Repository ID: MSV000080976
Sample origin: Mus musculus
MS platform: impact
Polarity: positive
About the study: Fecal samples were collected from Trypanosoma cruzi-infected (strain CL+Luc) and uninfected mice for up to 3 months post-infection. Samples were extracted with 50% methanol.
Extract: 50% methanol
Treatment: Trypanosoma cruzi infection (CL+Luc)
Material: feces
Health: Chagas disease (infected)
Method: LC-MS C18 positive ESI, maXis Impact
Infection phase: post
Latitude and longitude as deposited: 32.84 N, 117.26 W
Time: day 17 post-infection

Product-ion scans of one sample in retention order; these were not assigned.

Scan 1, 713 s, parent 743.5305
117.096 12
157.126 6
175.136 8
186.128 7
233.178 6
371.245 6
380.249 11
389.254 10
409.270 14
409.772 7
438.291 17
438.794 6
447.296 15
467.313 21
467.814 7
496.333 15
496.838 6
505.336 15
525.352 11
525.854 8
554.377 6
563.381 12
583.396 7
621.421 12
679.461 14
725.499 27
725.834 28
726.169 13
737.507 14
740.175 64
740.244 8
740.509 100
740.750 7
740.846 61
741.181 34
741.512 11

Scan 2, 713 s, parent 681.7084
99.084 3
117.095 6
133.089 4
177.117 4
381.242 3
388.246 4
395.254 3
417.268 4
424.275 4
438.285 3
446.285 4
460.302 3
461.293 4
467.311 4
468.306 3
475.304 3
482.312 3
504.330 4
511.837 3
533.347 4
541.356 4
570.376 4
620.417 4
621.414 3
666.944 4
667.447 6
678.206 11
678.454 11
678.707 5
678.954 5
679.418 4
679.457 6
681.710 100

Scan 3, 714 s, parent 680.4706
117.095 30
175.137 24
186.128 17
388.243 15
402.255 14
403.249 23
417.269 23
438.288 19
439.280 14
447.294 17
453.294 22
463.285 13
467.308 14
475.309 18
489.323 21
496.339 14
497.318 14
504.332 18
511.341 16
525.348 19
533.857 14
555.366 14
583.394 12
591.387 21
651.427 14
677.409 79
677.953 51
678.205 100
678.453 83
678.707 49
678.958 20

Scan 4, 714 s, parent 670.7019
226.954 4
366.233 5
417.270 6
453.297 4
475.309 8
482.317 6
497.326 5
511.339 4
511.838 4
519.338 3
525.349 4
526.339 4
533.350 5
540.358 4
562.374 4
562.871 4
569.388 4
584.384 4
591.395 4
621.417 3
655.938 4
656.188 4
656.444 6
656.697 4
666.955 4
667.196 30
667.450 36
667.702 18
667.949 5
668.199 4
668.459 4
670.703 100

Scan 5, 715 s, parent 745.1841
117.096 4
175.137 3
186.129 3
233.179 2
313.203 2
351.229 2
380.251 5
380.753 2
389.254 5
409.271 6
409.773 3
438.294 8
438.791 3
447.298 6
467.313 9
467.816 4
496.336 7
496.837 3
505.337 4
525.356 6
525.856 4
554.377 4
554.879 3
563.379 4
583.397 3
583.899 2
612.420 2
621.422 5
679.463 5
725.504 7
725.838 7
726.170 4
737.506 7
738.507 3
743.254 2
745.185 100

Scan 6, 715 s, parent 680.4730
117.095 30
175.136 21
432.277 18
439.288 18
446.287 30
446.791 19
453.298 19
467.313 19
468.305 20
475.312 20
482.313 27
490.317 27
496.334 24
512.329 20
519.341 25
533.352 18
533.857 18
540.366 18
547.367 22
548.360 18
583.399 22
584.391 21
591.398 23
612.416 23
677.413 100
677.956 63
678.205 68
678.417 43
678.463 83
678.710 38
678.958 22

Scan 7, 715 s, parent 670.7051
89.066 3
117.094 3
352.216 3
389.249 3
417.268 3
446.290 4
453.296 5
467.311 3
511.338 4
525.354 4
533.349 3
540.361 3
554.380 3
562.378 5
569.387 3
577.382 4
584.390 3
592.383 3
598.400 4
598.904 4
620.425 3
649.441 3
655.939 4
656.194 4
656.444 3
666.949 4
667.199 20
667.450 21
667.703 18
667.953 7
668.447 3
670.705 100

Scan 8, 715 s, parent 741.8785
117.095 34
157.126 17
175.138 25
186.129 22
233.179 19
313.203 20
351.229 17
371.244 22
380.250 44
380.751 17
389.256 35
409.271 54
409.773 19
438.291 69
438.795 28
447.296 48
467.314 72
467.813 29
496.334 61
496.836 30
505.337 39
525.354 46
525.857 25
554.377 31
554.878 21
563.379 32
583.397 25
583.898 18
612.418 18
621.422 40
679.464 44
680.470 15
737.504 47
738.508 20
740.178 100
740.250 31

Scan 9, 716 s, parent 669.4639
117.098 12
158.969 19
226.955 28
233.182 11
361.223 10
417.268 16
424.281 12
438.288 11
439.284 11
446.288 16
468.312 10
475.314 13
496.332 10
496.827 10
511.338 10
519.336 10
525.352 11
526.347 12
526.850 10
533.360 10
562.374 11
598.405 10
621.417 10
666.951 61
667.201 92
667.451 100
667.702 42
667.793 13
667.950 24

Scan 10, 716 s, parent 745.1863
117.096 4
157.109 2
175.137 3
186.129 2
313.203 2
351.230 2
371.244 2
380.251 6
380.753 2
389.254 5
409.272 6
409.772 3
438.293 8
438.796 3
447.298 6
467.315 8
467.815 4
496.334 7
496.837 5
505.339 5
525.355 6
525.858 4
554.377 4
554.879 3
563.382 4
583.400 3
583.898 2
612.419 2
621.422 5
679.465 5
725.506 4
725.837 4
726.172 3
737.509 6
738.513 3
745.186 100

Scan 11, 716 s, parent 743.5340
117.095 34
157.109 25
175.138 38
186.129 37
233.179 26
351.229 25
380.251 49
389.254 55
409.271 69
409.773 25
438.293 77
438.795 40
447.297 68
467.314 76
467.815 37
496.334 76
496.836 46
505.338 54
525.355 63
525.858 29
554.377 45
554.880 26
563.381 50
583.398 27
621.420 51
679.464 63
680.466 25
725.502 37
725.837 43
737.507 71
738.511 30
740.180 57
740.256 29
740.511 100
740.848 55
741.184 32

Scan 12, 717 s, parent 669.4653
87.049 18
117.095 14
158.968 16
226.958 41
366.236 12
381.246 15
388.248 12
417.263 12
446.291 14
461.296 12
467.314 14
468.306 16
475.314 13
489.319 13
504.330 15
511.346 18
555.371 15
569.380 15
569.881 12
598.403 13
620.421 15
621.421 13
656.200 15
656.448 13
666.701 14
666.951 58
667.202 96
667.453 100
667.704 51
667.954 17

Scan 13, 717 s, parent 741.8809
117.096 54
157.126 21
175.137 40
186.129 31
233.180 29
313.203 27
351.229 32
371.245 27
380.250 57
389.256 52
409.272 81
409.773 35
438.294 84
438.795 44
447.297 78
467.314 100
467.814 52
496.335 83
496.838 41
505.338 58
525.355 70
525.857 37
554.377 56
554.879 32
563.382 54
583.398 44
583.900 28
612.419 27
621.422 52
679.464 69
680.467 23
737.505 71
738.509 30
740.002 23
740.179 65
740.251 27

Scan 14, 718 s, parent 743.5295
99.084 28
117.095 61
157.125 34
175.137 46
186.128 38
233.178 34
313.201 36
351.228 32
380.249 60
389.254 77
409.269 93
409.770 36
438.290 91
438.792 42
447.294 81
467.311 99
467.814 53
496.332 100
496.834 48
505.335 76
525.353 73
525.853 41
554.375 55
554.875 28
563.377 64
583.394 46
621.420 73
679.460 75
725.500 31
737.503 95
738.507 35
740.174 40
740.246 38
740.506 85
740.844 39
741.175 28

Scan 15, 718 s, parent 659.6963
99.085 3
366.233 3
395.254 4
417.265 3
424.271 3
431.280 5
438.294 4
446.284 3
453.297 5
468.305 3
482.312 3
496.830 3
497.320 4
504.334 4
511.334 4
533.349 3
540.358 4
540.864 4
562.371 4
598.398 4
627.422 3
645.437 3
655.943 8
656.191 26
656.441 32
656.694 20
656.943 12
657.187 3
657.439 3
659.696 100

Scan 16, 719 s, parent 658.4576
158.968 7
175.137 8
402.262 9
409.271 9
417.262 6
424.278 9
438.293 10
446.286 10
447.292 7
475.310 11
489.323 8
504.331 7
511.336 9
511.844 7
525.351 9
526.349 8
533.343 11
540.359 12
554.370 7
562.376 8
569.382 8
583.393 8
613.402 6
649.425 7
651.426 6
655.942 62
656.189 100
656.439 69
656.691 39
656.943 15

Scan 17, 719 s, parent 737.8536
99.085 34
108.090 32
115.079 35
117.095 97
157.107 33
157.125 32
175.137 74
186.127 40
233.179 45
313.201 34
331.212 28
351.228 39
371.244 26
380.250 65
389.254 75
409.271 84
409.773 30
438.290 93
438.791 48
447.295 98
467.311 98
467.813 34
496.332 92
496.839 33
505.336 100
525.352 69
525.856 32
554.372 58
554.876 23
563.377 74
583.396 43
612.417 27
621.417 76
622.422 24
679.460 67
735.455 31

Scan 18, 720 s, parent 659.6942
115.080 3
117.094 2
158.967 2
388.750 3
389.254 3
395.253 3
409.265 3
417.266 3
419.262 3
424.268 4
431.282 3
439.284 3
446.286 5
447.295 2
453.296 3
468.301 3
475.304 5
482.316 3
497.327 3
533.348 2
540.353 4
541.357 2
562.376 3
569.372 3
579.376 2
645.183 2
656.191 16
656.444 17
656.694 10
656.946 5
657.441 3
659.695 100

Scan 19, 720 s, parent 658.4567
117.096 10
226.953 12
380.248 9
395.756 9
409.272 10
417.763 9
438.295 9
446.787 10
447.297 10
467.310 14
467.810 11
482.315 12
496.333 11
504.332 11
505.335 9
518.340 11
525.352 14
526.841 9
533.349 10
554.369 9
555.358 12
583.390 11
591.392 12
598.403 11
620.418 11
655.431 11
655.941 90
656.189 100
656.441 91
656.694 49
656.943 30

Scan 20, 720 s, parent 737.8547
99.085 24
115.078 27
117.095 85
157.108 32
157.125 30
175.136 56
186.127 39
215.151 26
233.178 50
291.220 27
313.202 29
351.228 33
371.244 24
380.248 65
389.251 81
409.268 79
409.773 33
438.290 100
438.794 36
447.295 91
448.296 24
467.311 94
467.811 24
496.332 94
496.835 31
505.336 89
525.353 57
525.855 27
554.374 46
563.378 77
583.396 30
612.416 30
621.419 81
679.460 81
680.464 25
735.448 27

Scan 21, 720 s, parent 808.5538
87.048 2
99.085 2
115.079 2
117.094 3
175.136 3
186.125 2
388.244 3
405.247 2
409.264 2
417.267 3
438.288 3
446.286 3
446.792 3
447.296 3
467.314 5
475.308 4
496.329 2
504.328 4
505.334 3
525.356 2
533.347 4
554.371 2
562.370 4
563.375 3
620.414 2
621.416 3
679.455 2
737.514 3
744.847 2
745.174 3
753.489 2
759.521 3
759.858 5
760.194 3
795.540 3
808.554 100

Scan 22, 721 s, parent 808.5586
99.084 3
117.095 4
175.135 2
186.127 3
388.245 3
389.256 2
405.246 3
409.269 3
438.291 4
438.795 2
446.286 3
447.292 3
467.310 4
467.809 2
475.305 5
482.318 3
496.331 4
504.329 3
504.834 3
505.334 3
525.355 4
533.350 4
533.849 3
554.376 3
562.368 4
591.395 3
620.417 3
621.417 3
737.506 3
744.847 3
745.186 4
759.522 3
759.857 6
760.193 3
795.546 3
808.555 100

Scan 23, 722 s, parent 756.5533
117.095 72
175.136 64
186.127 41
373.241 49
380.247 48
389.252 60
402.261 78
409.270 93
431.280 100
431.784 45
433.282 58
438.290 88
447.294 68
460.303 81
467.310 86
489.323 91
489.825 40
491.323 56
496.333 85
496.834 47
505.337 57
518.344 67
525.354 63
547.367 58
547.873 40
549.361 44
554.374 48
563.374 45
576.384 43
621.420 41
665.449 43
679.461 59
723.484 61
737.505 66
754.262 41
754.512 39

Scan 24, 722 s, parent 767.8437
117.095 2
157.126 2
175.137 3
226.954 5
233.180 3
380.256 2
389.252 2
409.271 3
447.293 2
453.297 2
460.303 2
505.340 2
511.335 2
554.375 2
621.418 2
725.496 2
729.242 2
729.486 2
737.505 2
744.847 86
745.182 100
745.515 69
745.854 39
746.183 13
746.516 7
746.853 2
751.240 2
763.844 2
764.184 11
764.523 15
764.859 10
765.191 6
765.262 4
765.523 6
765.759 2
766.011 2

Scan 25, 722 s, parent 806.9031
87.050 45
99.085 55
117.095 100
157.126 39
175.136 63
233.177 50
388.247 37
389.249 38
417.268 43
438.291 48
446.289 53
447.295 44
453.295 35
467.314 64
475.311 49
504.329 52
504.830 35
505.335 38
533.348 39
554.377 41
554.872 40
562.370 38
563.375 49
576.392 36
591.389 62
612.416 35
620.913 35
621.418 50
679.460 40
695.458 39
737.495 47
753.500 53
759.522 56
759.857 65
795.546 60
803.545 39

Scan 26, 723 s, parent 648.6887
117.095 4
157.125 5
337.210 3
409.269 5
410.259 3
438.794 3
446.285 4
453.293 3
463.287 4
467.306 4
482.313 5
489.330 4
496.329 5
496.834 4
505.329 4
511.340 4
518.849 3
525.349 4
525.854 4
526.348 5
554.375 3
563.379 5
621.415 3
634.433 4
644.927 5
645.186 29
645.438 22
645.687 17
645.934 11
646.429 7
646.927 5
648.691 100

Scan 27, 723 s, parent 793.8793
99.085 3
117.095 7
157.126 5
175.135 4
380.247 4
389.254 3
395.255 4
409.269 6
424.273 6
424.779 3
438.288 6
447.290 4
453.298 5
467.313 6
482.318 6
496.331 4
496.838 3
505.337 4
511.337 5
525.356 4
540.359 4
563.380 4
569.379 4
621.421 3
651.431 4
679.461 3
737.505 5
744.848 13
745.184 20
745.516 11
745.847 5
767.509 3
774.207 3
774.537 3
774.867 3
793.881 100

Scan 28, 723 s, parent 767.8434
115.080 2
117.095 2
175.139 2
226.956 3
395.259 2
447.297 3
482.314 2
489.325 2
511.335 2
525.352 2
540.354 2
621.424 2
679.460 2
728.978 2
729.249 2
744.845 87
745.182 100
745.303 2
745.444 3
745.517 68
745.850 38
746.182 17
746.525 5
746.857 3
751.008 2
763.850 3
764.193 12
764.523 13
764.857 9
765.017 2
765.194 6
765.259 3
765.516 9
765.780 2
765.854 2
766.253 2

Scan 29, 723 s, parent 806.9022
99.084 55
117.095 92
157.128 100
175.137 83
388.245 45
405.244 41
409.268 47
417.264 52
438.289 80
446.289 61
446.790 43
447.294 56
463.290 58
467.309 59
475.310 65
496.337 46
504.332 71
505.334 46
525.352 51
533.350 68
533.854 54
554.377 39
554.880 40
562.372 71
562.870 44
563.376 57
591.390 47
620.414 49
621.414 58
679.452 45
737.503 57
753.499 40
759.524 43
759.851 69
795.540 61
803.547 60

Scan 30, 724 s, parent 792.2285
99.084 22
117.095 41
157.122 30
175.137 46
233.177 23
380.248 25
389.257 22
395.253 30
409.270 26
419.263 28
424.278 37
438.292 43
447.293 34
453.293 41
467.310 40
477.303 34
482.317 36
482.822 21
496.334 35
505.337 21
511.336 33
525.351 27
535.345 22
540.362 28
569.380 27
651.431 22
709.476 21
737.503 27
744.847 60
745.182 100
745.520 55
745.851 31
788.874 55
789.207 55
789.546 36
789.880 29
